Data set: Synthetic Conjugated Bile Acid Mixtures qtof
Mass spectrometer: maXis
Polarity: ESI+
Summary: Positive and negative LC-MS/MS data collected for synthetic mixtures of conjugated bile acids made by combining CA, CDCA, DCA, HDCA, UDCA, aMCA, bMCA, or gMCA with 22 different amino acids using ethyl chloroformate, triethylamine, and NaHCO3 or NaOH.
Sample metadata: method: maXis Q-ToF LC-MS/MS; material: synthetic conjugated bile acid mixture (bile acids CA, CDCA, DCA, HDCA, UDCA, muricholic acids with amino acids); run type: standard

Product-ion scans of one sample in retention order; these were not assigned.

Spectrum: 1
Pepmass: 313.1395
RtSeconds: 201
mz: [313.138, 292.926, 245.078, 233.071, 196.117, 195.113, 184.032, 149.014, 139.072, 94.027]
rel_int: [90, 6, 7, 7, 12, 100, 6, 6, 7, 6]

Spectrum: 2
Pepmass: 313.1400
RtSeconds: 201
mz: [313.139, 273.037, 269.144, 267.098, 241.117, 204.056, 202.107, 196.112, 195.112, 183.023]
rel_int: [88, 4, 4, 5, 6, 4, 4, 15, 100, 4]

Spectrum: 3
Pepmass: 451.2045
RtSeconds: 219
mz: [249.092, 248.090, 202.049, 174.052, 158.117]
rel_int: [10, 100, 39, 16, 2]

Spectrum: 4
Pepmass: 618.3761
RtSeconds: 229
mz: [558.019, 540.008, 477.990, 475.993, 455.989, 415.975, 413.975, 393.974, 331.953, 289.947]
rel_int: [28, 100, 44, 27, 20, 20, 17, 17, 14, 12]

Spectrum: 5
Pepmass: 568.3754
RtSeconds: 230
mz: [554.357, 553.378, 551.414, 550.407, 549.401, 545.327, 543.365, 512.341, 511.353, 179.094]
rel_int: [10, 18, 7, 29, 100, 6, 5, 5, 5, 6]

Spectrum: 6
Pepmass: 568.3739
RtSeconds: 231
mz: [568.374, 554.360, 553.380, 551.412, 550.404, 549.401, 546.330, 543.352, 512.353, 511.352]
rel_int: [6, 6, 17, 8, 31, 100, 6, 6, 10, 12]

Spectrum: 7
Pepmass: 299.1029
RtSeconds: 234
mz: [299.103, 261.056, 192.105, 181.075, 166.089, 148.112, 131.068, 130.067, 121.083, 120.082]
rel_int: [100, 15, 32, 48, 17, 17, 15, 23, 18, 45]

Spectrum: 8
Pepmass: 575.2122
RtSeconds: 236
mz: [300.107, 299.103, 231.115, 182.080, 181.076]
rel_int: [19, 100, 3, 2, 14]

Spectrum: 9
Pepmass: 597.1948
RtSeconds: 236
mz: [325.175, 322.090, 321.084, 276.040, 275.043, 247.048, 232.035, 231.115, 203.059, 130.066]
rel_int: [9, 12, 100, 7, 73, 16, 20, 10, 7, 11]

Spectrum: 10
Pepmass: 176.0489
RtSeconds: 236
mz: [170.062, 146.069, 142.067, 130.108, 130.065, 129.102, 116.928, 109.023, 91.055, 86.094]
rel_int: [13, 10, 12, 13, 15, 100, 10, 8, 10, 16]

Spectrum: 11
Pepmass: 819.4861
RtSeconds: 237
mz: [559.343, 549.402, 545.383, 544.379, 543.378, 522.400, 521.396, 503.387, 498.354, 485.371]
rel_int: [3, 12, 9, 38, 100, 3, 5, 3, 2, 2]

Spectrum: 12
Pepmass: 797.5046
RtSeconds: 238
mz: [523.399, 522.398, 521.396, 505.394, 504.390, 503.386, 486.378, 485.376, 147.115, 84.079]
rel_int: [5, 35, 100, 3, 14, 45, 8, 27, 2, 4]

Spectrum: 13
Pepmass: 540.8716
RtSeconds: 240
mz: [526.368, 508.354, 503.390, 498.357, 484.356, 482.363, 171.096, 170.094, 150.057, 110.071]
rel_int: [27, 13, 8, 18, 7, 6, 12, 100, 8, 37]

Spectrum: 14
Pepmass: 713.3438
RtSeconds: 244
mz: [713.345, 676.255, 671.267, 669.340, 668.317, 484.302, 339.272, 339.062, 317.075, 136.076]
rel_int: [100, 5, 5, 6, 12, 10, 4, 11, 4, 5]

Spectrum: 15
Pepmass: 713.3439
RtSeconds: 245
mz: [713.342, 668.319, 655.321, 652.326, 484.303, 339.060, 317.085, 293.067, 278.041, 129.102]
rel_int: [100, 5, 2, 6, 7, 7, 4, 2, 3, 3]

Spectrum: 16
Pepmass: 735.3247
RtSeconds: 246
mz: [735.321, 580.423, 555.380, 540.260, 507.289, 506.289, 502.052, 361.126, 360.104, 208.067]
rel_int: [100, 10, 8, 9, 25, 44, 12, 8, 9, 8]

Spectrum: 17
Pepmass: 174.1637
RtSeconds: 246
mz: [150.011, 146.999, 138.063, 131.002, 130.114, 129.103, 93.897, 92.901, 90.903, 78.995]
rel_int: [7, 6, 7, 7, 20, 100, 6, 12, 18, 11]

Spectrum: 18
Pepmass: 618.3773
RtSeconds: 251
mz: [618.378, 558.019, 540.007, 477.989, 475.995, 455.990, 415.975, 413.979, 393.972, 331.952]
rel_int: [13, 24, 100, 36, 24, 17, 18, 19, 37, 13]

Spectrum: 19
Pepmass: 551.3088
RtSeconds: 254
mz: [551.309, 549.402, 533.284, 532.391, 507.321, 178.063, 175.121, 160.046, 159.999, 149.134]
rel_int: [93, 100, 4, 4, 7, 5, 7, 4, 4, 4]

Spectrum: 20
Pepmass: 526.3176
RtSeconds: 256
mz: [513.304, 512.300, 501.298, 483.292, 471.323, 465.280, 440.318, 414.299, 339.272, 155.044]
rel_int: [19, 67, 11, 17, 13, 12, 19, 16, 13, 100]

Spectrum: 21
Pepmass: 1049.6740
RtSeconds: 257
mz: [550.386, 545.347, 544.345, 543.341, 532.378, 530.330, 529.326, 515.349, 497.338, 471.360]
rel_int: [9, 6, 30, 100, 6, 5, 14, 3, 14, 2]

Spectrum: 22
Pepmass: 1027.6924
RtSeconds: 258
mz: [522.362, 521.359, 507.343, 504.352, 503.349, 486.342, 485.339, 471.324, 147.078, 129.067]
rel_int: [32, 100, 10, 29, 97, 23, 70, 11, 12, 11]

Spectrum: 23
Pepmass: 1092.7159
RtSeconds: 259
mz: [574.372, 573.370, 572.367, 551.388, 550.384, 543.340, 532.374, 515.350, 498.343, 497.339]
rel_int: [8, 32, 100, 6, 27, 6, 15, 8, 5, 24]

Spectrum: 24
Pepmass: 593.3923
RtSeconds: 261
mz: [593.391, 573.816, 558.327, 534.310, 528.925, 501.307, 357.274, 219.111, 175.122, 158.092]
rel_int: [93, 15, 8, 8, 7, 7, 7, 100, 42, 11]

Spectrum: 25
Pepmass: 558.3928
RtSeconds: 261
mz: [558.395, 553.335, 552.309, 540.374, 499.319, 498.320, 201.164, 157.085, 156.077, 147.077]
rel_int: [34, 14, 17, 31, 14, 100, 12, 16, 65, 12]

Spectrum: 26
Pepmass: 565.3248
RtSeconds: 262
mz: [565.323, 563.322, 562.321, 552.812, 545.314, 499.318, 498.316, 485.307, 474.304, 188.039]
rel_int: [100, 29, 59, 5, 6, 6, 19, 5, 5, 15]

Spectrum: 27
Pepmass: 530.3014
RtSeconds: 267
mz: [513.304, 512.349, 512.303, 494.340, 189.131, 157.035, 156.078, 156.027, 155.046, 110.070]
rel_int: [8, 15, 19, 7, 7, 11, 31, 100, 8, 11]

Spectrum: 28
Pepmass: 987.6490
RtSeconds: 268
mz: [490.321, 480.334, 473.312, 472.307, 463.329, 462.322, 445.316, 444.313, 339.271, 134.046]
rel_int: [14, 18, 21, 74, 10, 38, 19, 100, 20, 9]

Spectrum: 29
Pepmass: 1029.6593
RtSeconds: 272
mz: [523.352, 522.344, 505.339, 504.333, 488.330, 487.327, 486.323, 472.310, 339.271, 148.062]
rel_int: [5, 25, 11, 40, 5, 25, 100, 14, 10, 9]

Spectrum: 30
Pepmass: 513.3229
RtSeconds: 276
mz: [498.320, 488.268, 471.260, 470.261, 458.328, 454.330, 452.248, 414.303, 339.270, 142.049]
rel_int: [62, 39, 23, 72, 44, 50, 55, 23, 23, 100]
